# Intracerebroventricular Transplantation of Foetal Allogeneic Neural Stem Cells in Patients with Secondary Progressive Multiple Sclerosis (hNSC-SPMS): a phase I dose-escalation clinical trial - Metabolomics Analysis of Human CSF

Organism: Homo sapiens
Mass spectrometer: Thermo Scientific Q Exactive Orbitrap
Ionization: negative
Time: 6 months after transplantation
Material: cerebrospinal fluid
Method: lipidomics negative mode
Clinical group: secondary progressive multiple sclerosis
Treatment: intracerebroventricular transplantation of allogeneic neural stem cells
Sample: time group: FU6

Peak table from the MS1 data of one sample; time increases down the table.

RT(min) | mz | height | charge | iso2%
2.46 | 511.0077 | 1.1e5 | - | -
2.46 | 217.0389 | 8.2e4 | - | -
2.46 | 664.0543 | 6.5e4 | - | -
2.46 | 202.0291 | 5.0e4 | - | -
2.46 | 333.1383 | 4.7e4 | - | -
2.46 | 391.0197 | 4.6e4 | - | -
2.46 | 214.1444 | 4.1e4 | - | -
2.46 | 261.0417 | 1.1e5 | - | -
2.46 | 259.1188 | 6.0e4 | - | -
2.46 | 192.9804 | 4.1e4 | - | -
2.46 | 525.0412 | 3.6e4 | - | -
2.46 | 197.1296 | 2.9e4 | - | -
2.47 | 140.0706 | 9.9e4 | - | -
2.47 | 554.3465 | 8.0e4 | - | -
2.47 | 269.1511 | 6.8e4 | - | -
2.47 | 185.1178 | 3.2e4 | - | -
2.48 | 157.0972 | 7.4e4 | - | -
2.48 | 190.0976 | 3.8e4 | - | -
2.48 | 192.1139 | 3.7e4 | - | -
2.48 | 204.1142 | 3.6e4 | - | -
2.48 | 199.1329 | 3.5e4 | - | -
2.48 | 138.0548 | 3.4e4 | - | -
2.48 | 500.0736 | 3.4e4 | - | -
2.49 | 636.0372 | 1.2e5 | - | -
2.49 | 356.9969 | 4.8e4 | - | -
2.49 | 143.0701 | 2.9e4 | - | -
2.49 | 147.0291 | 2.9e4 | - | -
2.50 | 663.0564 | 5.4e4 | - | -
2.50 | 213.1492 | 4.7e4 | - | -
2.50 | 188.1287 | 4.2e4 | - | -
2.50 | 327.0939 | 4.1e4 | - | -
2.50 | 141.0657 | 2.5e4 | - | -
2.50 | 167.0898 | 2.2e4 | - | -
2.50 | 321.0625 | 1.1e5 | - | -
2.50 | 613.0761 | 1.0e5 | - | -
2.50 | 493.0696 | 7.8e4 | - | -
2.50 | 176.0822 | 5.6e4 | - | -
2.50 | 157.0609 | 3.2e4 | - | -
2.51 | 439.0690 | 6.9e4 | - | -
2.51 | 305.1977 | 6.9e4 | - | -
2.51 | 159.9746 | 3.9e4 | - | -
2.52 | 302.0056 | 9.3e4 | - | -
2.52 | 450.0614 | 8.9e4 | - | -
2.52 | 243.0601 | 8.9e4 | - | -
2.52 | 407.0867 | 6.8e4 | - | -
2.54 | 151.0126 | 1.0e5 | - | -
2.54 | 529.1036 | 8.9e4 | - | -
2.54 | 149.1979 | 8.6e4 | - | -
2.54 | 455.0478 | 5.8e4 | - | -
2.56 | 271.0131 | 1.1e5 | - | -
2.56 | 243.0356 | 8.3e4 | - | -
2.56 | 303.0032 | 6.5e4 | - | -
2.56 | 202.9871 | 5.0e4 | - | -
2.56 | 130.0399 | 4.0e4 | - | -
2.58 | 447.1187 | 1.2e5 | - | -
2.58 | 165.2607 | 9.8e4 | - | -
2.59 | 253.2169 | 9.8e4 | - | -
2.59 | 433.0289 | 8.5e4 | - | -
2.59 | 164.8181 | 8.4e4 | - | -
2.60 | 450.0613 | 9.8e4 | - | -
2.61 | 365.2671 | 1.0e5 | - | -
2.61 | 169.0973 | 5.7e4 | - | -
2.62 | 909.1867 | 1.0e5 | 1 | 104
2.62 | 139.0864 | 4.7e4 | - | -
2.62 | 208.9756 | 4.2e4 | - | -
2.63 | 493.0693 | 1.0e5 | - | -
2.64 | 279.2333 | 8.2e4 | - | -
2.64 | 477.2492 | 6.6e4 | - | -
2.64 | 551.1476 | 5.4e4 | - | -
2.65 | 511.1174 | 9.1e4 | - | -
2.65 | 222.1243 | 5.4e4 | - | -
2.65 | 214.1444 | 4.2e4 | - | -
2.65 | 151.0865 | 3.7e4 | - | -
2.65 | 143.1065 | 2.9e4 | - | -
2.66 | 319.0341 | 5.1e4 | - | -
2.67 | 1001.2155 | 9.9e4 | - | -
2.68 | 1002.2179 | 1.1e5 | 1 | 51
2.68 | 511.0623 | 1.0e5 | - | -
2.68 | 460.8361 | 9.0e4 | - | -
2.68 | 311.1692 | 6.3e4 | - | -
2.68 | 168.1020 | 4.2e4 | - | -
2.68 | 461.3898 | 8.5e4 | - | -
2.68 | 625.1240 | 8.5e4 | - | -
2.68 | 660.0277 | 8.2e4 | - | -
2.68 | 209.1287 | 5.6e4 | - | -
2.70 | 202.9868 | 3.7e4 | - | -
2.71 | 222.9325 | 9.0e4 | - | -
2.74 | 430.0174 | 1.1e5 | - | -
2.74 | 434.0117 | 9.1e4 | - | -
2.74 | 317.0553 | 8.1e4 | - | -
2.74 | 159.9473 | 3.9e4 | - | -
2.76 | 391.2961 | 9.6e4 | - | -
2.76 | 431.0182 | 9.0e4 | - | -
2.76 | 228.1599 | 8.6e4 | - | -
2.76 | 316.0577 | 8.2e4 | - | -
2.76 | 137.0263 | 7.0e4 | - | -
2.76 | 575.1072 | 6.8e4 | - | -
2.76 | 243.0356 | 6.1e4 | - | -
2.77 | 677.1282 | 1.1e5 | - | -
2.77 | 418.9600 | 8.9e4 | - | -
2.77 | 655.0680 | 7.8e4 | - | -
2.79 | 407.2654 | 9.5e4 | - | -
2.79 | 150.0662 | 8.5e4 | - | -
2.79 | 143.0450 | 8.1e4 | - | -
2.79 | 167.0817 | 5.9e4 | - | -
2.80 | 312.4995 | 1.0e5 | - | -
2.80 | 371.1207 | 1.0e5 | - | -
2.80 | 415.0927 | 9.2e4 | - | -
2.80 | 164.8181 | 7.9e4 | - | -
2.80 | 149.1978 | 4.5e4 | - | -
2.82 | 613.0757 | 1.2e5 | - | -
2.82 | 159.9747 | 6.0e4 | - | -
2.83 | 337.3115 | 1.1e5 | - | -
2.83 | 451.0234 | 9.2e4 | - | -
2.83 | 685.1147 | 7.5e4 | - | -
2.84 | 390.3128 | 9.9e4 | - | -
2.85 | 647.1319 | 1.1e5 | - | -
2.85 | 526.1100 | 8.8e4 | - | -
2.85 | 150.0142 | 4.5e4 | - | -
2.88 | 213.1493 | 5.9e4 | - | -
2.89 | 226.9867 | 1.1e5 | - | -
2.89 | 577.0583 | 1.1e5 | - | -
2.90 | 551.1478 | 9.4e4 | - | -
2.90 | 242.0605 | 7.2e4 | - | -
2.90 | 264.9834 | 5.5e4 | - | -
2.90 | 152.0049 | 5.1e4 | - | -
2.91 | 1071.2756 | 1.1e5 | - | -
2.91 | 355.0325 | 1.1e5 | - | -
2.91 | 179.9040 | 9.4e4 | - | -
2.93 | 669.1752 | 1.1e5 | - | -
2.93 | 283.0858 | 5.8e4 | - | -
2.94 | 168.0400 | 7.0e4 | - | -
2.94 | 296.5129 | 4.7e4 | - | -
2.95 | 804.1610 | 1.0e5 | - | -
2.95 | 164.8184 | 7.1e4 | - | -
2.95 | 148.0758 | 6.0e4 | - | -
2.96 | 195.1132 | 5.7e4 | - | -
2.96 | 414.9968 | 5.4e4 | - | -
2.96 | 164.0821 | 5.0e4 | - | -
2.97 | 479.0724 | 6.5e4 | - | -
2.97 | 239.4443 | 4.4e4 | - | -
2.97 | 151.0867 | 3.9e4 | - | -
2.97 | 967.4451 | 3.4e4 | - | -
2.98 | 613.0758 | 6.2e4 | - | -
2.98 | 699.1497 | 5.3e4 | - | -
2.98 | 282.7659 | 4.8e4 | - | -
2.98 | 642.1075 | 4.6e4 | - | -
2.98 | 238.6730 | 3.9e4 | - | -
2.98 | 658.1200 | 3.7e4 | - | -
2.98 | 201.9354 | 3.5e4 | - | -
2.98 | 351.2517 | 3.2e4 | - | -
2.99 | 425.2767 | 5.9e4 | - | -
2.99 | 178.0979 | 5.0e4 | - | -
2.99 | 225.1243 | 3.0e4 | - | -
2.99 | 226.1445 | 4.3e4 | - | -
2.99 | 212.1289 | 4.2e4 | - | -
2.99 | 224.1403 | 4.2e4 | - | -
2.99 | 450.0783 | 4.0e4 | - | -
3.00 | 163.0607 | 5.0e4 | - | -
3.00 | 254.0747 | 4.7e4 | - | -
3.00 | 168.1022 | 3.3e4 | - | -
3.00 | 433.0671 | 3.1e4 | - | -
3.01 | 571.1121 | 1.1e5 | - | -
3.01 | 572.1121 | 6.8e4 | - | -
3.01 | 573.1097 | 6.7e4 | 1 | -
3.01 | 143.0452 | 4.8e4 | - | -
3.01 | 725.1257 | 4.6e4 | 1 | -
3.01 | 190.0979 | 3.7e4 | - | -
3.01 | 467.2868 | 2.5e4 | - | -
3.02 | 389.0586 | 1.0e5 | - | -
3.02 | 1148.2770 | 9.2e4 | 1 | 80
3.02 | 771.1161 | 8.8e4 | 1 | -
3.02 | 806.1046 | 8.1e4 | - | -
3.02 | 520.8353 | 7.1e4 | - | -
3.02 | 343.0530 | 6.0e4 | - | -
3.02 | 538.1322 | 5.9e4 | - | -
3.02 | 505.1064 | 5.1e4 | - | -
3.02 | 688.1142 | 4.2e4 | - | -
3.02 | 317.0188 | 4.1e4 | - | -
3.02 | 895.4053 | 3.9e4 | - | -
3.02 | 210.0703 | 3.2e4 | - | -
3.03 | 539.0931 | 9.9e4 | 1 | -
3.03 | 415.0925 | 9.1e4 | - | -
3.03 | 305.9639 | 7.7e4 | - | -
3.03 | 1147.2765 | 7.0e4 | - | -
3.03 | 1357.2770 | 7.0e4 | 1 | -
3.03 | 693.1236 | 6.1e4 | - | -
3.03 | 306.9613 | 5.7e4 | - | -
3.03 | 397.3322 | 5.2e4 | - | -
3.03 | 710.1652 | 4.6e4 | 1 | -
3.03 | 286.1664 | 4.4e4 | - | -
3.03 | 703.1441 | 4.3e4 | - | -
3.03 | 480.0724 | 2.7e4 | - | -
3.04 | 283.1666 | 9.5e4 | - | -
3.04 | 589.0700 | 9.4e4 | - | -
3.04 | 389.0947 | 8.3e4 | - | -
3.04 | 211.0635 | 5.4e4 | - | -
3.04 | 713.0557 | 4.4e4 | - | -
3.04 | 243.0534 | 3.9e4 | - | -
3.04 | 553.1079 | 3.6e4 | - | -
3.04 | 886.1129 | 3.5e4 | - | -
3.04 | 631.0793 | 3.2e4 | - | -
3.05 | 718.1054 | 6.2e4 | 1 | -
3.05 | 641.1075 | 5.9e4 | - | -
3.05 | 753.1027 | 5.2e4 | 1 | -
3.05 | 1207.2497 | 4.4e4 | 1 | 86
3.05 | 149.1981 | 4.3e4 | - | -
3.06 | 1345.2053 | 8.2e4 | 1 | -
3.06 | 717.1052 | 7.6e4 | - | -
3.06 | 584.0484 | 7.3e4 | 1 | -
3.06 | 756.1350 | 6.9e4 | 1 | -
3.06 | 831.0832 | 6.9e4 | 1 | 65
3.06 | 552.1123 | 5.2e4 | - | -
3.06 | 207.1135 | 4.0e4 | - | -
3.06 | 785.0942 | 2.9e4 | - | -
3.08 | 686.1739 | 5.3e4 | - | -
3.08 | 159.9748 | 4.0e4 | - | -
3.08 | 297.2800 | 3.9e4 | - | -
3.08 | 732.1186 | 3.1e4 | - | -
3.08 | 733.1171 | 2.6e4 | - | -
3.08 | 167.0898 | 2.0e4 | - | -
3.10 | 449.0614 | 4.8e4 | - | -
3.10 | 897.1884 | 2.3e4 | - | -
3.11 | 235.1449 | 1.9e4 | - | -
3.11 | 345.0350 | 1.7e4 | - | -
3.12 | 715.1265 | 3.5e4 | - | -
3.12 | 954.1240 | 2.2e4 | - | -
3.12 | 177.1026 | 1.8e4 | - | -
3.13 | 749.1398 | 6.4e4 | 1 | 38
3.13 | 248.1407 | 2.7e4 | - | -
3.13 | 204.1140 | 2.1e4 | - | -
3.13 | 721.1274 | 7.6e4 | 1 | 99
3.13 | 685.1488 | 2.8e4 | - | -
3.13 | 687.1491 | 2.1e4 | - | -
3.14 | 626.1495 | 5.2e4 | 1 | -
3.14 | 327.0943 | 4.7e4 | - | -
3.14 | 387.0613 | 4.6e4 | - | -
3.14 | 870.1682 | 2.7e4 | - | -
3.14 | 705.0973 | 2.1e4 | - | -
3.14 | 205.0978 | 1.7e4 | - | -
3.14 | 728.1091 | 1.7e4 | - | -
3.14 | 639.0362 | 1.5e4 | - | -
3.14 | 156.1021 | 1.4e4 | - | -
3.15 | 625.1489 | 7.7e4 | - | -
3.15 | 179.0558 | 5.3e4 | - | -
3.15 | 463.0604 | 3.2e4 | - | -
3.15 | 688.1460 | 2.9e4 | - | -
3.15 | 817.2130 | 2.7e4 | 1 | -
3.15 | 955.1224 | 2.2e4 | - | -
3.15 | 223.1199 | 2.0e4 | - | -
3.15 | 270.1465 | 1.6e4 | - | -
3.16 | 669.1740 | 6.7e4 | 1 | -
3.16 | 833.1912 | 4.7e4 | - | -
3.16 | 835.1888 | 2.9e4 | - | -
3.16 | 661.1258 | 2.7e4 | 1 | 60
3.16 | 915.6002 | 2.5e4 | - | -
3.16 | 869.1666 | 1.9e4 | - | -
3.16 | 841.2241 | 1.6e4 | - | -
3.16 | 135.0552 | 1.2e4 | - | -
3.16 | 860.0917 | 3.5e4 | - | -
3.16 | 646.1315 | 2.6e4 | - | -
3.16 | 953.1237 | 2.4e4 | - | -
3.16 | 656.0888 | 2.1e4 | - | -
3.16 | 242.0608 | 1.9e4 | - | -
3.17 | 799.1256 | 1.2e5 | 1 | 36
3.17 | 824.1464 | 9.4e4 | 1 | 63
3.17 | 884.1133 | 4.5e4 | - | -
3.17 | 656.1593 | 3.1e4 | 1 | -
3.17 | 647.1299 | 2.2e4 | - | -
3.17 | 921.1339 | 2.1e4 | - | -
3.17 | 206.0930 | 1.2e4 | - | -
3.17 | 297.1532 | 1.2e4 | - | -
3.17 | 798.1277 | 9.9e4 | - | -
3.17 | 761.1502 | 5.3e4 | 1 | 59
3.17 | 641.0143 | 1.8e4 | - | -
3.17 | 161.0712 | 1.6e4 | - | -
3.17 | 375.2938 | 1.1e4 | - | -
3.18 | 922.1338 | 2.4e4 | 1 | -
3.18 | 262.1562 | 2.1e4 | - | -
3.18 | 125.0708 | 1.4e4 | - | -
3.19 | 425.3638 | 3.9e4 | - | -
3.20 | 241.1193 | 1.1e4 | - | -
3.20 | 271.2283 | 1.7e4 | - | -
3.21 | 789.1461 | 7.6e4 | - | -
3.21 | 819.5952 | 2.7e4 | - | -
3.21 | 193.0978 | 2.6e4 | - | -
3.21 | 175.0870 | 1.5e4 | - | -
3.22 | 146.9649 | 8.2e4 | - | -
3.22 | 790.1451 | 7.3e4 | - | -
3.22 | 791.1436 | 6.2e4 | 1 | -
3.22 | 669.1425 | 2.4e4 | - | -
3.22 | 522.1026 | 1.8e4 | - | -
3.22 | 877.1411 | 1.2e4 | - | -
3.23 | 857.0943 | 7.3e4 | 1 | 89
3.23 | 163.0868 | 5.0e4 | - | -
3.23 | 885.1142 | 4.0e4 | - | -
3.23 | 713.0530 | 3.4e4 | 1 | 51
3.23 | 241.1560 | 1.7e4 | - | -
3.23 | 156.9801 | 1.3e4 | - | -
3.23 | 689.1126 | 1.2e4 | - | -
3.23 | 654.1456 | 1.2e4 | - | -
3.23 | 655.0888 | 5.7e4 | - | -
3.23 | 894.2057 | 4.4e4 | 1 | 57
3.23 | 861.0906 | 3.4e4 | 1 | -
3.23 | 325.3114 | 2.6e4 | - | -
3.23 | 207.0875 | 1.3e4 | - | -
3.24 | 827.1740 | 3.3e4 | - | -
3.24 | 879.2148 | 2.2e4 | 1 | -
3.24 | 439.3794 | 2.0e4 | - | -
3.24 | 208.1087 | 1.8e4 | - | -
3.25 | 228.1603 | 5.8e4 | - | -
3.25 | 223.3753 | 5.3e4 | - | -
3.25 | 929.1334 | 3.3e4 | 1 | 98
3.25 | 867.1877 | 3.2e4 | 1 | 82
3.25 | 236.1403 | 2.7e4 | - | -
3.25 | 878.2160 | 2.4e4 | - | -
3.25 | 875.1450 | 2.1e4 | 1 | -
3.25 | 223.1198 | 1.4e4 | - | -
3.25 | 194.1181 | 1.3e4 | - | -
3.25 | 226.1083 | 1.3e4 | - | -
3.25 | 231.1431 | 1.2e4 | - | -
3.25 | 956.1546 | 6.2e4 | 1 | 78
3.25 | 222.6839 | 3.4e4 | - | -
3.26 | 196.1086 | 1.1e4 | - | -
3.26 | 135.0552 | 1.0e4 | - | -
3.27 | 377.9855 | 2.5e4 | - | -
3.27 | 299.0509 | 1.5e4 | - | -
3.27 | 400.9991 | 1.4e4 | - | -
3.27 | 272.1507 | 1.3e4 | - | -
3.28 | 376.9880 | 2.5e4 | - | -
3.28 | 365.0322 | 2.2e4 | - | -
3.28 | 479.3746 | 1.6e4 | - | -
3.28 | 150.9878 | 1.1e4 | - | -
3.29 | 780.1177 | 9.2e4 | - | -
3.29 | 782.1155 | 6.9e4 | 1 | 24
3.29 | 379.0041 | 2.4e4 | - | -
3.29 | 829.1736 | 2.3e4 | - | -
3.29 | 828.1763 | 2.3e4 | - | -
3.29 | 441.0181 | 1.9e4 | - | -
3.29 | 267.1355 | 1.2e4 | - | -
3.29 | 327.1930 | 1.1e4 | - | -
3.30 | 360.0174 | 2.6e4 | - | -
3.30 | 378.9845 | 1.4e4 | - | -
3.30 | 733.1753 | 1.3e4 | - | -
3.31 | 729.1790 | 9.5e4 | 1 | 61
3.31 | 339.3271 | 6.0e4 | 1 | -
3.31 | 239.1402 | 2.2e4 | - | -
3.31 | 235.1451 | 1.6e4 | - | -
3.31 | 279.1719 | 1.4e4 | - | -
3.31 | 330.0236 | 1.4e4 | - | -
3.31 | 227.1401 | 1.4e4 | - | -
3.31 | 211.9189 | 1.4e4 | - | -
3.31 | 239.4449 | 1.2e4 | - | -
3.31 | 182.1180 | 1.1e4 | - | -
3.31 | 140.0819 | 9.6e3 | - | -
3.32 | 220.1092 | 1.6e4 | - | -
3.32 | 254.9487 | 1.6e4 | - | -
3.32 | 317.9770 | 1.3e4 | - | -
3.32 | 351.0166 | 1.1e4 | - | -
3.32 | 761.5838 | 5.5e4 | 1 | -
3.32 | 299.0066 | 4.6e4 | - | -
3.32 | 653.1441 | 2.5e4 | - | -
3.32 | 453.3954 | 2.0e4 | - | -
3.32 | 767.2065 | 1.9e4 | - | -
3.32 | 615.1610 | 1.7e4 | - | -
3.32 | 191.0821 | 1.6e4 | - | -
3.32 | 198.1243 | 1.5e4 | - | -
3.32 | 393.9633 | 1.5e4 | - | -
3.32 | 200.1288 | 1.4e4 | - | -
3.32 | 245.1509 | 1.3e4 | - | -
3.32 | 231.0904 | 1.2e4 | - | -
3.32 | 146.0813 | 9.6e3 | - | -
3.33 | 563.1302 | 2.4e4 | - | -
3.33 | 654.1453 | 1.8e4 | - | -
3.33 | 164.0709 | 1.4e4 | - | -
3.33 | 209.0930 | 1.4e4 | - | -
3.33 | 255.1719 | 1.3e4 | - | -
3.33 | 321.0507 | 1.1e4 | - | -
3.33 | 160.0970 | 1.1e4 | - | -
3.33 | 195.0771 | 1.0e4 | - | -
3.34 | 898.1875 | 2.6e4 | - | -
3.34 | 152.0819 | 1.4e4 | - | -
3.34 | 169.0863 | 1.3e4 | - | -
3.34 | 231.1432 | 1.2e4 | - | -
3.35 | 343.0375 | 1.1e5 | - | -
3.35 | 243.9532 | 1.8e4 | - | -
3.35 | 272.1508 | 1.3e4 | - | -
3.35 | 329.0220 | 4.0e4 | - | -
3.35 | 238.9899 | 3.8e4 | - | -
3.35 | 353.3430 | 3.4e4 | - | -
3.35 | 271.9410 | 1.8e4 | - | -
3.35 | 218.0428 | 1.5e4 | - | -
3.35 | 787.5982 | 1.3e4 | - | -
3.35 | 190.9855 | 1.2e4 | - | -
3.35 | 162.0664 | 1.1e4 | - | -
3.36 | 269.0134 | 3.1e4 | - | -
3.36 | 563.4691 | 1.8e4 | - | -
3.36 | 790.5628 | 1.7e4 | - | -
3.36 | 284.0306 | 1.6e4 | - | -
3.36 | 194.1182 | 1.4e4 | - | -
